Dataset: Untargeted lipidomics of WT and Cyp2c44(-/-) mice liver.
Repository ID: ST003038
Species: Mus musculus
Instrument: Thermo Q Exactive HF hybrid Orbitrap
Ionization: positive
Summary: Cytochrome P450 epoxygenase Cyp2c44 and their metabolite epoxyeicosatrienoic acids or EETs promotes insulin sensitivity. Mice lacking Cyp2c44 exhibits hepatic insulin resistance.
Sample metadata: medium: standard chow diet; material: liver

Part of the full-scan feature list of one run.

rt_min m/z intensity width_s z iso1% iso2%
0.03 205.1583 5.2e6 34 - - -
0.03 231.1160 1.7e6 34 - - -
0.05 221.1396 2.6e6 26 - - -
0.12 247.1688 1.8e6 34 - - -
0.18 221.1533 4.7e6 34 - - -
0.18 242.1748 2.2e6 34 - - -
0.18 240.1591 1.1e6 34 - - -
0.20 223.1326 6.8e6 34 - - -
0.20 231.1740 5.4e6 33 - - -
0.20 213.1634 2.9e6 33 - - -
0.20 236.2006 2.2e6 33 - - -
0.20 267.1588 1.5e6 35 - - -
0.20 376.3413 1.5e6 33 - - -
0.32 283.1538 1.0e6 48 - - -
0.35 299.2936 2.3e6 33 - - -
0.35 256.2632 1.6e6 34 - - -
0.37 209.1169 3.0e6 34 - - -
0.37 223.1690 2.5e6 34 - - -
0.37 245.2260 2.1e6 33 - - -
0.37 213.1482 2.0e6 34 - - -
0.37 235.1326 1.3e6 34 - - -
0.37 232.1773 9.9e5 33 - - -
0.39 225.1482 1.0e7 34 - - -
0.39 219.1741 9.0e6 34 - - -
0.39 237.1846 3.6e6 34 - - -
0.39 205.1220 3.3e6 34 - - -
0.39 233.1533 2.2e6 34 - - -
0.39 239.1639 1.8e6 35 1 15 -
0.39 239.1277 1.7e6 35 - - -
0.39 239.2003 1.4e6 34 - - -
0.39 225.1119 1.4e6 34 - - -
0.39 249.1846 1.0e6 33 - - -
0.39 241.1797 1.0e6 34 - - -
0.41 225.2210 1.3e6 33 - - -
0.41 240.2399 1.2e6 31 - - -
0.41 251.2003 1.1e6 34 - - -
0.42 324.2892 1.5e6 33 - - -
0.44 265.2522 4.8e6 33 - - -
0.44 269.2471 2.3e6 34 1 20 13
0.44 267.2679 1.3e6 31 - - -
0.45 256.2348 2.3e6 33 - - -
0.45 272.2662 1.4e6 33 - - -
0.45 312.2528 9.8e5 32 - - -
0.47 227.1639 1.5e6 34 - - -
0.47 219.1377 1.5e6 34 - - -
0.47 224.1359 1.0e6 33 - - -
0.47 419.3512 1.0e6 30 - - -
0.48 217.1583 2.1e6 34 - - -
0.48 213.1118 1.4e6 35 - - -
0.48 311.2213 1.3e6 34 - - -
0.48 253.1433 1.2e6 35 - - -
0.48 233.1897 1.0e6 33 - - -
0.50 207.1376 9.4e6 34 - - -
0.50 221.1897 6.9e6 33 - - -
0.50 211.1325 6.4e6 34 - - -
0.50 239.2366 6.3e6 31 - - -
0.50 235.1690 5.2e6 34 1 16 -
0.50 285.2782 3.3e6 31 1 21 -
0.50 269.2108 3.2e6 34 1 17 -
0.50 272.2580 2.9e6 34 1 17 -
0.50 237.2210 2.9e6 33 - - -
0.50 253.2159 2.6e6 33 - - -
0.50 271.2264 2.5e6 35 1 20 -
0.50 211.1689 2.5e6 34 - - -
0.50 237.1483 2.2e6 34 - - -
0.50 265.1795 2.1e6 34 - - -
0.50 227.1275 2.1e6 35 - - -
0.50 225.1846 2.0e6 34 - - -
0.50 221.1170 2.0e6 34 - - -
0.50 249.1482 1.7e6 34 - - -
0.50 241.2158 1.7e6 34 - - -
0.50 245.1532 1.6e6 33 - - -
0.50 274.2736 1.5e6 26 - - -
0.50 226.1516 1.5e6 33 - - -
0.50 285.2058 1.3e6 33 - - -
0.50 253.1795 1.3e6 35 - - -
0.50 267.1951 1.2e6 34 - - -
0.50 228.1592 1.1e6 35 - - -
0.50 266.2557 9.7e5 32 - - -
0.52 251.1639 2.3e6 34 - - -
0.52 220.1773 1.5e6 33 - - -
0.52 246.1697 1.4e6 35 - - -
0.52 229.1432 1.1e6 35 - - -
0.54 209.1532 1.0e7 34 - - -
0.54 259.2053 5.5e6 34 - - -
0.54 227.2002 2.1e6 34 - - -
0.54 241.1431 1.7e6 35 - - -
0.54 281.1973 1.6e6 3 - - -
0.54 271.1901 1.0e6 35 - - -
0.54 239.1501 9.6e5 6 - - -
0.59 334.1862 3.6e6 30 - - -
0.59 318.1914 3.1e6 42 - - -
0.59 304.1757 1.7e6 42 - - -
0.59 288.1808 1.5e6 41 - - -
0.59 274.1651 1.5e6 43 1 13 -
0.59 262.1651 1.2e6 34 - - -
0.59 260.1495 1.2e6 42 - - -
0.59 272.1495 1.0e6 43 - - -
0.59 316.1758 1.0e6 42 - - -
0.59 278.1600 1.0e6 33 - - -
0.61 302.1965 9.6e5 42 1 16 -
0.67 202.2164 1.7e6 42 - - -
0.94 203.2234 1.6e6 43 - - -
1.24 243.1832 2.9e6 4 2 29 -
1.24 485.3583 1.3e6 4 1 28 -
1.26 292.2021 1.0e6 8 - - -
1.28 271.2128 1.0e6 11 - - -
1.30 204.1706 6.2e6 12 1 11 -
1.30 241.2022 3.0e6 8 1 16 -
1.32 770.8523 7.8e6 6 1 12 4
1.32 838.8400 6.0e6 6 1 13 -
1.32 650.8508 3.8e6 7 1 9 11
1.32 420.8845 3.8e6 8 - - -
1.32 906.8276 3.8e6 6 1 16 -
1.32 488.8717 2.7e6 8 - - -
1.32 974.8140 2.4e6 6 1 18 -
1.32 556.8599 2.3e6 8 - - -
1.32 624.8480 2.1e6 8 - - -
1.32 854.8139 1.8e6 6 1 16 -
1.32 1042.8012 1.7e6 6 - - -
1.32 760.8234 1.3e6 6 - - -
1.32 1110.7874 1.1e6 6 - - -
1.32 828.8108 1.0e6 6 - - -
1.32 990.7878 9.7e5 6 - - -
1.32 490.8687 9.7e5 8 - - -
1.33 378.9000 9.3e6 8 1 6 7
1.33 446.8871 8.8e6 8 1 6 8
1.33 310.9127 7.1e6 8 1 4 7
1.33 514.8743 6.2e6 8 1 6 8
1.33 216.9227 5.3e6 8 - - -
1.33 582.8624 5.0e6 7 1 7 8
1.33 287.2077 3.9e6 9 1 14 -
1.33 352.8974 3.4e6 8 - - -
1.33 718.8386 3.0e6 7 1 15 10
1.33 212.1756 2.6e6 12 1 12 -
1.33 786.8263 2.3e6 7 1 16 -
1.33 285.2284 1.9e6 8 - - -
1.33 218.9198 1.8e6 8 - - -
1.33 331.2340 1.8e6 11 - - -
1.33 692.8356 1.8e6 7 - - -
1.33 284.9101 1.6e6 8 - - -
1.33 922.8017 1.6e6 6 - - -
1.33 202.1798 1.4e6 9 - - -
1.33 273.0709 1.2e6 9 - - -
1.33 354.8942 1.2e6 8 - - -
1.33 422.8814 1.1e6 8 - - -
1.35 283.2128 3.0e6 11 1 16 -
1.35 316.9845 1.8e6 7 - - -
1.35 239.1866 1.8e6 9 - - -
1.35 208.1305 1.7e6 9 - - -
1.35 312.0405 1.5e6 8 - - -
1.35 291.0700 1.2e6 9 - - -
1.35 399.1412 1.1e6 22 1 21 -
1.35 437.2352 9.8e5 16 - - -
1.37 216.1707 9.1e6 11 1 10 -
1.37 225.2075 2.3e6 13 1 15 -
1.37 305.1573 2.3e6 18 - - -
1.37 210.0500 1.8e6 9 - - -
1.37 200.1755 1.6e6 13 - - -
1.37 349.1836 1.3e6 17 - - -
1.37 393.2094 1.3e6 9 - - -
1.37 432.2798 1.1e6 11 - - -
1.37 344.2274 1.0e6 12 - - -
1.37 388.2539 9.8e5 14 - - -
1.37 214.1411 9.7e5 8 - - -
1.39 217.1047 5.5e6 9 1 8 -
1.39 261.1312 1.9e6 17 - - -
1.41 299.2078 8.7e6 5 1 14 -
1.41 269.1973 2.4e6 6 - - -
1.41 321.1899 2.1e6 13 - - -
1.41 313.2234 1.3e6 5 - - -
1.41 233.0786 1.1e6 7 - - -
1.43 343.2339 3.8e6 6 - - -
1.43 200.1450 1.6e6 9 - - -
1.44 311.0891 3.7e6 7 - - -
1.44 243.2180 1.8e6 17 - - -
1.44 223.0941 1.3e6 7 - - -
1.45 295.1152 5.1e6 10 1 13 17
1.45 265.1047 3.9e6 7 - - -
1.45 283.1154 3.3e6 7 - - -
1.45 281.0786 3.2e6 7 - - -
1.45 299.0892 2.7e6 5 - - -
1.45 531.3367 1.6e6 5 - - -
1.45 337.1050 1.5e6 13 - - -
1.45 313.1047 1.3e6 5 - - -
1.45 383.1465 1.1e6 18 - - -
1.47 293.1368 6.2e6 8 - - -
1.47 267.1208 4.6e6 9 - - -
1.47 357.1309 4.4e6 6 - - -
1.47 309.1308 4.1e6 10 - - -
1.47 277.1047 3.7e6 6 - - -
1.47 297.1323 2.9e6 11 - - -
1.47 321.1308 2.9e6 15 - - -
1.47 353.0996 2.4e6 7 - - -
1.47 293.0785 2.4e6 6 - - -
1.47 325.1048 2.3e6 9 - - -
1.47 355.1153 2.3e6 18 - - -
1.47 291.1202 2.3e6 6 - - -
1.47 327.1205 2.2e6 9 - - -
1.47 253.1050 2.0e6 7 - - -
